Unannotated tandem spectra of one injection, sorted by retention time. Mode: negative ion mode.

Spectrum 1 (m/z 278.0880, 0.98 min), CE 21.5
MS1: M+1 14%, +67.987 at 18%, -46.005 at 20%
- 57.033/15
- 61.987/12
- 69.978/29
- 85.028/19
- 99.007/33
- 111.007/14
- 112.003/61
- 129.018/100
- 154.013/11
- 172.024/81
- 172.060/68
- 173.008/26
- 232.082/23
- 242.175/14

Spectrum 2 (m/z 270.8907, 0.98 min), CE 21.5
- 85.028/2
- 99.007/3
- 111.008/1
- 112.984/3
- 129.018/16
- 171.103/2
- 173.008/5
- 186.928/100
- 191.018/5
- 202.902/12
- 233.066/14
- 239.091/2
- 239.127/2
- 270.891/3

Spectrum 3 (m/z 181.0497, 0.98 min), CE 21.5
- 96.959/23
- 112.984/100
- 113.987/1
- 149.023/12
- 153.029/4
- 181.049/1

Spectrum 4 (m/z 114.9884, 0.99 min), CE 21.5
- 58.004/3
- 59.012/4
- 65.918/2
- 68.994/11
- 71.012/5
- 71.049/5
- 71.093/5
- 71.097/6
- 97.930/5
- 99.044/10
- 99.924/100

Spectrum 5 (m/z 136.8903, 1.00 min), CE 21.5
- 93.033/10
- 136.890/100

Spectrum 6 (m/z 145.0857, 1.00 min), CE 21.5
- 59.012/2
- 83.048/4
- 99.080/38
- 99.924/5
- 100.932/47
- 101.059/6
- 101.932/5
- 115.002/2
- 115.919/100
- 116.919/10
- 116.927/3
- 127.075/2
- 132.922/1
- 145.086/59

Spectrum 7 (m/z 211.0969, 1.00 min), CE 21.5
- 139.112/2
- 142.997/4
- 153.005/3
- 164.934/3
- 167.107/100
- 167.143/4
- 168.029/4
- 168.110/3
- 173.008/3
- 178.858/6
- 179.034/3
- 179.858/3
- 193.086/3
- 211.097/52

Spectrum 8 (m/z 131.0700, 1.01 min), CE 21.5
- 57.033/6
- 59.012/5
- 59.049/2
- 85.064/35
- 87.044/9
- 99.924/19
- 100.932/27
- 101.059/4
- 113.925/28
- 115.099/2
- 115.919/84
- 116.919/9
- 131.070/100

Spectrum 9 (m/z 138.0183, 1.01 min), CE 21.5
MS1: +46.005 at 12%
- 73.098/1
- 94.036/1
- 108.020/12
- 138.018/100

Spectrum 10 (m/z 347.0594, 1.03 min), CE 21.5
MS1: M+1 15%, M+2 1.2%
- 68.994/7
- 112.984/100
- 173.081/1

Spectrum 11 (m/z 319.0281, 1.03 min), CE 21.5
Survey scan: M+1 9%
- 68.994/6
- 70.956/2
- 112.984/100
- 145.086/2
- 260.873/5
- 277.123/1

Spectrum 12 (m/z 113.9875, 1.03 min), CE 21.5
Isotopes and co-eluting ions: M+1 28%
- 68.994/100
- 69.998/85
- 71.012/5
- 90.018/5
- 97.930/30
- 99.044/5
- 113.987/19

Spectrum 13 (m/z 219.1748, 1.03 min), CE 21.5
- 57.033/11
- 71.012/3
- 73.028/4
- 83.012/3
- 85.028/12
- 96.958/28
- 98.954/21
- 98.963/3
- 99.007/28
- 111.007/12
- 112.987/3
- 129.018/54
- 173.008/12
- 219.175/100

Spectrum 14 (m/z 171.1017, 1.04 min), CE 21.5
- 83.012/6
- 96.958/10
- 102.955/9
- 115.919/3
- 127.075/49
- 127.111/8
- 128.078/2
- 134.864/2
- 134.893/4
- 136.861/2
- 136.890/7
- 142.013/2
- 153.091/4
- 171.102/100

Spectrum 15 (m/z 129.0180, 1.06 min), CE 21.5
- 57.033/93
- 67.017/77
- 85.028/100
- 94.070/34
- 97.930/34
- 98.121/38
- 98.976/32
- 101.059/33
- 109.023/35
- 129.018/64

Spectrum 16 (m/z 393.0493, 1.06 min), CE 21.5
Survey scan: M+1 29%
- 63.916/6
- 96.959/13
- 100.932/20
- 112.984/11
- 115.919/40
- 158.974/100
- 159.029/14
- 159.102/40
- 171.947/6
- 185.117/9
- 187.133/10
- 217.198/5
- 272.830/8
- 277.784/6

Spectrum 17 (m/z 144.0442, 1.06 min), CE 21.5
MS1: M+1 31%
- 70.933/2
- 83.049/1
- 99.080/5
- 99.924/1
- 100.932/33
- 115.919/100
- 116.927/3
- 132.922/1
- 144.044/59

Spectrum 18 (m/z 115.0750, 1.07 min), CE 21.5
- 56.999/1
- 68.994/12
- 70.955/5
- 70.959/4
- 71.049/3
- 97.930/8
- 99.044/8
- 99.924/100
- 115.075/47

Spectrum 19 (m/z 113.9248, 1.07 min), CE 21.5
- 51.988/2
- 62.021/2
- 68.994/45
- 69.998/39
- 90.966/2
- 97.930/14
- 113.925/100

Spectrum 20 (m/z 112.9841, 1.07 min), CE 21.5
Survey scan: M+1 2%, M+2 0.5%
- 68.994/100
- 70.916/2
- 112.984/12

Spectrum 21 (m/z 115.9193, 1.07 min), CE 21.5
- 70.611/1
- 99.924/10
- 115.919/100

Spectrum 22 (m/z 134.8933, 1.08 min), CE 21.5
- 75.007/1
- 99.924/1
- 117.918/1
- 134.893/100

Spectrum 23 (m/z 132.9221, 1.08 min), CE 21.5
- 100.932/6
- 115.919/100
- 116.919/4
- 116.927/1
- 132.922/19

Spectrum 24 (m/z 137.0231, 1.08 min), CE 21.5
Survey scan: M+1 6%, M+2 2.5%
- 93.033/2
- 108.020/2
- 109.028/1
- 137.023/100

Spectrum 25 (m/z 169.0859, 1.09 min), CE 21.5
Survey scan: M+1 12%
- 71.049/2
- 125.096/100
- 126.099/3
- 134.893/3
- 141.091/1
- 169.086/28

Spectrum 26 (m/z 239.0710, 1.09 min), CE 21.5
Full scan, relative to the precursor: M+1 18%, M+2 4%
- 83.012/1
- 93.033/26
- 96.958/1
- 101.059/1
- 117.033/1
- 139.076/1
- 151.111/1
- 154.062/1
- 167.106/1
- 167.143/1
- 195.138/19
- 221.118/1
- 223.027/3
- 239.071/100

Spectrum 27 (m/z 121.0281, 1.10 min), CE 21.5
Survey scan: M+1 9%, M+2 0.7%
- 120.986/1
- 121.028/100

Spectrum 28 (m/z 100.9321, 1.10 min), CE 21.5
- 74.023/1
- 100.932/100

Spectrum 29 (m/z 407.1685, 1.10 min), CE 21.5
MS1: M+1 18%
- 68.994/7
- 99.924/5
- 112.984/100

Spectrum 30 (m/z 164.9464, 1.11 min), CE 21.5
- 96.959/100
- 121.028/3
- 164.947/1

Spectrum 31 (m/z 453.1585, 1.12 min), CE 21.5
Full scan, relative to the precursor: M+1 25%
- 53.011/1
- 70.053/3
- 70.057/11
- 96.958/1
- 99.924/2
- 100.932/17
- 112.984/5
- 115.919/36
- 158.974/100

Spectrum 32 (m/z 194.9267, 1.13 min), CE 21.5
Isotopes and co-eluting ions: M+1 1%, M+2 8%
- 92.927/2
- 96.959/100
- 115.919/2
- 148.917/2
- 194.927/9

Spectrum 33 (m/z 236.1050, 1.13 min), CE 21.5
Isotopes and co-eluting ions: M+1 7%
- 192.115/2
- 218.094/1
- 236.105/100

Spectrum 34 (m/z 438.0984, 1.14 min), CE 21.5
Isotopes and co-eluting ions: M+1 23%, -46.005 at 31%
- 77.947/1
- 99.924/22
- 100.932/19
- 115.919/46
- 116.927/18
- 144.922/71
- 145.930/3
- 171.946/8
- 314.097/3
- 320.072/5
- 358.088/14
- 375.091/3
- 393.101/100
- 393.156/2

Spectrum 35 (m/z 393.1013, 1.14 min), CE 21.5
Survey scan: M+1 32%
- 98.954/1
- 99.924/3
- 100.924/1
- 112.985/1
- 115.919/1
- 116.927/4
- 171.946/13
- 172.953/1
- 320.072/6
- 321.076/1
- 336.030/3
- 347.186/1
- 375.090/3
- 393.101/100

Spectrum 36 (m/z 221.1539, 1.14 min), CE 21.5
- 69.033/1
- 71.049/2
- 121.028/2
- 134.036/1
- 149.096/1
- 177.091/2
- 207.139/1
- 221.154/100

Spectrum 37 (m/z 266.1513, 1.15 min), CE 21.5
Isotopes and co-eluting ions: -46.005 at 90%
- 96.958/1
- 266.151/100

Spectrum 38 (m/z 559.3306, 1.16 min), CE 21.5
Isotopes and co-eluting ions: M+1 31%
- 265.148/100

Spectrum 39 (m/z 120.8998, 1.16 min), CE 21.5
- 52.057/6
- 58.252/7
- 69.551/100
- 97.268/9
- 120.900/24

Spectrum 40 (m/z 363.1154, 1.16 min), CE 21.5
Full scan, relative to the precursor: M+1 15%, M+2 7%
- 96.959/100
- 178.895/2
- 265.148/28

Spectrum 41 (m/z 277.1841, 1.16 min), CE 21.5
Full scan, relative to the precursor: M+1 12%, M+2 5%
- 79.957/1
- 277.184/100

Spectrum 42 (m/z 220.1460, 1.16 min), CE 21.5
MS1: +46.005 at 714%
- 71.049/1
- 177.091/1
- 220.146/100

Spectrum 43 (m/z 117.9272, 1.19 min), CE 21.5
- 69.074/12
- 69.078/24
- 97.879/1
- 99.924/45
- 100.924/7
- 101.923/3
- 117.927/100

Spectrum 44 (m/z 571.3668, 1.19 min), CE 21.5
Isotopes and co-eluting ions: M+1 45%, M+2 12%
- 69.998/11
- 79.956/1
- 85.021/1
- 139.066/1
- 160.876/1
- 185.975/1
- 191.054/3
- 277.184/100
- 379.193/2
- 432.119/1

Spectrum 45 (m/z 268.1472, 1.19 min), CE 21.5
- 51.972/1
- 59.012/3
- 115.919/4
- 126.937/1
- 141.091/39
- 142.094/45
- 180.030/1
- 208.143/1
- 211.093/1
- 223.135/2
- 223.170/2
- 224.173/28
- 265.326/1
- 268.148/100

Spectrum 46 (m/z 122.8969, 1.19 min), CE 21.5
- 69.443/27
- 69.447/100
- 84.559/6
- 85.038/7
- 97.267/13
- 110.605/7

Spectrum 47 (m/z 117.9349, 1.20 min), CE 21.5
- 53.020/3
- 56.966/3
- 99.924/100
- 100.924/21
- 101.922/6

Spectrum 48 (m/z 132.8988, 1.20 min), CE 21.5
- 100.932/6
- 115.919/100
- 116.920/4
- 132.899/37

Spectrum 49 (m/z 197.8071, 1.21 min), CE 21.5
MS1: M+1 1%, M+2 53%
- 117.927/2
- 160.841/9
- 162.838/25
- 197.807/100

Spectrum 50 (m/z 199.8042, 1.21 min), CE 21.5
- 99.924/1
- 155.892/7
- 162.838/17
- 164.835/17
- 199.804/100

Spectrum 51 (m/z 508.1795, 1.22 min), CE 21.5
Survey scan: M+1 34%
- 68.994/7
- 70.081/4
- 112.984/100

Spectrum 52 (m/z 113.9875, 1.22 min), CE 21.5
- 68.994/100
- 69.998/89
- 97.930/31
- 113.987/19

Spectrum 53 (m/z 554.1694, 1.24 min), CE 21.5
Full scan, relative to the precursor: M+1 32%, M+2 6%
- 100.932/12
- 115.919/28
- 158.974/100

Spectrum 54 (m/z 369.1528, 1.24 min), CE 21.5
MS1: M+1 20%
- 54.062/2
- 68.994/6
- 107.907/2
- 112.984/100
- 148.131/2
- 198.117/2
- 269.295/2
- 291.148/2

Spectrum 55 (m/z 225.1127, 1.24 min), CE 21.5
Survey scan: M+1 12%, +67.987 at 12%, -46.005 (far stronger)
- 99.924/5
- 163.887/3
- 164.894/2
- 179.107/100
- 181.159/6
- 225.113/4

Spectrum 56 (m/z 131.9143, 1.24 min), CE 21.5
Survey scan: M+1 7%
- 56.899/1
- 60.072/1
- 99.924/20
- 100.932/6
- 115.919/100

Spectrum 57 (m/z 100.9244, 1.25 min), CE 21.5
- 84.997/1
- 100.924/100

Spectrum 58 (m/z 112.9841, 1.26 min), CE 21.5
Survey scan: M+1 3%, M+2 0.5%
- 68.994/100
- 70.918/1
- 112.984/11

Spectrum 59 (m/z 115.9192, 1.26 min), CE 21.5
- 99.924/11
- 115.919/100

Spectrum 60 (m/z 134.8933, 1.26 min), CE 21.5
- 99.924/1
- 117.917/1
- 134.893/100

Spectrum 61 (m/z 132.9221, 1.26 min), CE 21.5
- 100.932/7
- 115.919/100
- 116.919/5
- 132.922/20

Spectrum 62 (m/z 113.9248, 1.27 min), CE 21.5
- 68.994/30
- 69.998/27
- 97.930/11
- 113.925/100

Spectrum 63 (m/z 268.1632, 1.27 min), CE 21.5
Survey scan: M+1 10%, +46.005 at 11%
- 59.012/4
- 95.870/2
- 141.091/12
- 142.094/14
- 202.843/3
- 211.093/7
- 221.843/3
- 224.172/13
- 268.167/100

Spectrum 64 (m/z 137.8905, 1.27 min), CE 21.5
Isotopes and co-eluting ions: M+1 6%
- 56.921/3
- 99.924/6
- 108.020/6
- 129.023/4
- 137.890/100

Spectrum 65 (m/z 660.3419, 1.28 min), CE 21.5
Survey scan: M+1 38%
- 265.148/100

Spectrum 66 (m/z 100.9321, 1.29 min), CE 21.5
- 99.924/42
- 100.924/56
- 100.932/100
- 100.966/1

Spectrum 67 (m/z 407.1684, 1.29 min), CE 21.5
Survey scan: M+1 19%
- 68.994/8
- 112.984/100
- 113.024/1
- 125.090/1

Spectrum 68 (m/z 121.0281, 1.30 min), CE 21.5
- 65.031/1
- 121.028/100

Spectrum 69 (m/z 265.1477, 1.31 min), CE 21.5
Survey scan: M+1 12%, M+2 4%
- 96.958/1
- 265.148/100

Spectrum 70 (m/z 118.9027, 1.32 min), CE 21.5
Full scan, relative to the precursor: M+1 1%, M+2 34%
- 70.056/100
- 99.924/11
- 100.924/55
- 101.923/22
- 101.929/12
- 110.018/8

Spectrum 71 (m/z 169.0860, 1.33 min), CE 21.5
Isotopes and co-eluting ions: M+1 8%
- 83.049/3
- 125.096/100
- 134.893/18
- 169.086/23

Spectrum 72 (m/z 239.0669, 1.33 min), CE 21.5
- 85.994/2
- 101.059/3
- 154.063/14
- 165.074/2
- 182.058/3
- 195.138/100
- 195.175/5
- 212.251/2
- 223.027/4
- 239.067/64

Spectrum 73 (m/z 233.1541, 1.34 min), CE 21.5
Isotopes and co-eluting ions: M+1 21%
- 53.009/2
- 99.007/3
- 122.901/2
- 129.018/3
- 197.856/2
- 233.154/100

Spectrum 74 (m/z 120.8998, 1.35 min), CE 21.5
- 55.363/19
- 70.699/46
- 70.703/100

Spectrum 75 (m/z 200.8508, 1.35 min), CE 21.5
- 99.924/100
- 156.891/8

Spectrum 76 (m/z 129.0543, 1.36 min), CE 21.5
- 55.893/25
- 56.536/23
- 62.691/22
- 68.294/24
- 71.214/100
- 75.252/24
- 76.478/24
- 85.028/30
- 89.342/21
- 129.054/26

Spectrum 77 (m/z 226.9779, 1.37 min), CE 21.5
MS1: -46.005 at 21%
- 66.976/5
- 68.994/5
- 70.092/10
- 70.096/37
- 112.984/100
- 180.911/14
- 191.231/4
- 197.856/5

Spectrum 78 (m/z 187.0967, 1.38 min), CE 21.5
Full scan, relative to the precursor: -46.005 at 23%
- 97.930/10
- 98.881/4
- 98.937/9
- 99.924/16
- 113.925/29
- 115.919/4
- 125.096/52
- 142.928/6
- 143.898/6
- 187.097/100

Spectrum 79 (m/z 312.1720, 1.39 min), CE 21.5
- 142.896/4
- 171.101/12
- 172.105/13
- 209.923/3
- 294.215/7
- 305.907/4
- 312.172/100

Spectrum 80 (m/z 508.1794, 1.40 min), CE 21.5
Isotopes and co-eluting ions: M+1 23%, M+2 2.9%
- 68.994/8
- 112.984/100

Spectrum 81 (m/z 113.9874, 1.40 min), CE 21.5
- 68.994/100
- 69.998/68
- 70.078/7
- 70.082/53
- 78.087/5
- 97.930/51
- 113.988/12

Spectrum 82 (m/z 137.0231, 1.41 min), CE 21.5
- 93.033/29
- 101.046/14
- 137.023/100

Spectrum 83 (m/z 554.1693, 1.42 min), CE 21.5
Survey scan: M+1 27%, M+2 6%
- 99.925/1
- 100.932/12
- 115.919/29
- 158.974/100

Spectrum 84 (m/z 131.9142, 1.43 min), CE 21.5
- 99.924/16
- 100.932/5
- 115.919/100

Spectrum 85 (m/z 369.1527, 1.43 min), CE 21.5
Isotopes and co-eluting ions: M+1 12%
- 68.994/8
- 112.984/100
- 126.878/3

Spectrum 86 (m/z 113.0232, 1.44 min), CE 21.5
- 68.994/100
- 70.151/1

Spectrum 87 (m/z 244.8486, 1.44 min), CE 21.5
- 69.957/51
- 99.924/15
- 200.858/100

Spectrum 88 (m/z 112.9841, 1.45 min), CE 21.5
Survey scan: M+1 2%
- 68.994/100
- 70.643/2
- 112.984/10

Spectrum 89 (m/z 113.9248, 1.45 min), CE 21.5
- 66.945/1
- 68.994/17
- 69.998/16
- 97.930/11
- 113.925/100

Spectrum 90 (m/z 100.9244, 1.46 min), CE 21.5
- 70.939/4
- 100.924/100

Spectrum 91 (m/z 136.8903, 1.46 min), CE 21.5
- 70.902/9
- 93.033/3
- 99.924/2
- 136.890/100

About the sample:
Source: Solanum lycopersicum
Instrument: Thermo Q Exactive Plus Orbitrap
Study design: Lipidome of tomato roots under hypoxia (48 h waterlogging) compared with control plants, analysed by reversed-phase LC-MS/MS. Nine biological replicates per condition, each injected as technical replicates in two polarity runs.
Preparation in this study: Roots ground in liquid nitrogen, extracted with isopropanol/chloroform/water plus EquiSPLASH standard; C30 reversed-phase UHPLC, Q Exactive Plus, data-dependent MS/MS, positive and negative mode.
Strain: Moneymaker
Material: roots
Extract: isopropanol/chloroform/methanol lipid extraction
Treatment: hypoxia (48 h waterlogging)
Method: C30 reversed phase, negative mode
Study: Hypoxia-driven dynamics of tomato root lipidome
